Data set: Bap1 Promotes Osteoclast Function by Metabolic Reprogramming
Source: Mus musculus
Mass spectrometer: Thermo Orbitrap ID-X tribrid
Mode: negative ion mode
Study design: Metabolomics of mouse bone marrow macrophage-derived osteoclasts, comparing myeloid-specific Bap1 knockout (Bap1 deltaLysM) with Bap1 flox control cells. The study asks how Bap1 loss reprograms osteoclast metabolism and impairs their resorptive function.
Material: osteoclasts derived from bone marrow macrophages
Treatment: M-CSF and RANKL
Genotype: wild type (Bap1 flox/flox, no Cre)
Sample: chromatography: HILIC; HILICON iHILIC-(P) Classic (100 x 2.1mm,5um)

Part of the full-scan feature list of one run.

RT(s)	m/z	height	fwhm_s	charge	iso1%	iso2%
62	157.087	9.0e4	8	-	-	-
62	746.515	7.7e4	8	-	-	-
62	165.056	7.4e4	7	-	-	-
62	228.161	6.1e4	8	-	-	-
62	135.045	4.4e4	7	-	-	-
62	128.072	4.4e4	5	-	-	-
62	243.135	4.1e4	8	-	-	-
64	300.193	2.2e6	8	1	14	-
64	353.049	5.7e5	7	1	17	-
64	401.240	3.0e5	7	1	17	-
64	200.014	2.3e5	5	-	-	-
64	135.971	1.8e5	7	-	-	-
64	343.170	1.6e5	7	1	22	-
64	114.936	1.3e5	8	-	-	-
64	189.034	1.1e5	7	-	-	-
64	360.701	8.4e4	8	2	44	-
64	233.155	8.4e4	12	-	-	-
64	323.107	8.0e4	8	-	-	-
64	130.931	7.3e4	15	-	-	-
64	443.248	7.2e4	5	-	-	-
64	285.222	6.2e4	7	-	-	-
64	712.292	5.1e4	7	-	-	-
64	658.358	4.8e4	7	-	-	-
64	722.409	4.6e4	8	-	-	-
64	116.934	4.5e4	32	-	-	-
64	173.118	4.4e4	17	-	-	-
64	172.098	4.2e4	5	-	-	-
64	217.029	4.1e4	5	-	-	-
66	374.245	5.2e5	7	1	20	-
66	389.291	2.0e5	7	-	-	-
66	205.160	1.9e5	7	1	16	-
66	371.230	1.7e5	8	1	16	-
66	473.218	1.7e5	5	1	28	-
66	301.166	1.5e5	8	-	-	-
66	316.188	1.5e5	8	1	16	-
66	413.197	1.4e5	5	1	25	-
66	279.124	1.2e5	7	1	17	-
66	417.322	1.1e5	7	-	-	-
66	440.208	1.1e5	5	1	26	-
66	456.203	7.5e4	5	-	-	-
